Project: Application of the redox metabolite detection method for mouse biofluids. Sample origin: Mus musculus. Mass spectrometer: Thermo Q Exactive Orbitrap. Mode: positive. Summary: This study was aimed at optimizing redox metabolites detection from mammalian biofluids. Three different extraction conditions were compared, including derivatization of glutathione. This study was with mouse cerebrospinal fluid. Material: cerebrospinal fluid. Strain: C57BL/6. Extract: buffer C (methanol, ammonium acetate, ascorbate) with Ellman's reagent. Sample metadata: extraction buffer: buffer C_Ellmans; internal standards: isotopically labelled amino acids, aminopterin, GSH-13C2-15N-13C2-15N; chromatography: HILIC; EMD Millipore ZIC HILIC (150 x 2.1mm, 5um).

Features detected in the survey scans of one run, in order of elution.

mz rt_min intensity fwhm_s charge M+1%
293.989 9.92 2.6e4 11 - -
665.014 9.92 2.2e4 14 - -
195.003 9.94 6.7e4 13 - -
369.038 9.94 4.2e4 24 - -
318.079 9.94 3.9e4 48 - -
683.025 9.94 3.4e4 13 - -
198.014 9.94 2.7e4 19 - -
141.066 9.94 2.6e4 29 - -
173.021 9.97 9.6e4 13 - -
216.984 9.97 3.5e4 13 - -
114.055 9.97 2.7e4 13 - -
459.070 9.97 2.5e4 20 - -
138.055 9.97 2.5e4 13 - -
115.086 9.97 2.5e4 12 - -
142.086 9.97 2.2e4 13 - -
122.096 9.97 2.1e4 8 - -
189.148 9.97 2.0e4 30 - -
562.962 9.97 1.9e4 7 - -
545.460 9.99 8.3e4 84 - -
382.989 9.99 7.7e4 34 - -
624.936 9.99 4.5e4 20 - -
210.196 9.99 3.3e4 73 - -
389.080 9.99 3.3e4 15 - -
74.099 9.99 3.1e4 17 - -
618.928 9.99 2.7e4 10 - -
448.349 9.99 2.7e4 7 - -
131.085 9.99 2.5e4 31 - -
520.435 9.99 2.4e4 16 - -
252.972 9.99 2.2e4 10 - -
157.122 9.99 2.1e4 17 - -
626.031 10.03 1.0e5 22 - -
477.081 10.03 9.8e4 19 1 30
223.119 10.03 9.2e4 15 - -
320.061 10.03 7.0e4 21 - -
263.111 10.03 4.4e4 15 - -
349.087 10.03 2.9e4 13 - -
177.087 10.03 2.7e4 24 - -
362.069 10.03 2.6e4 20 - -
499.062 10.03 2.5e4 19 - -
600.998 10.03 2.5e4 25 - -
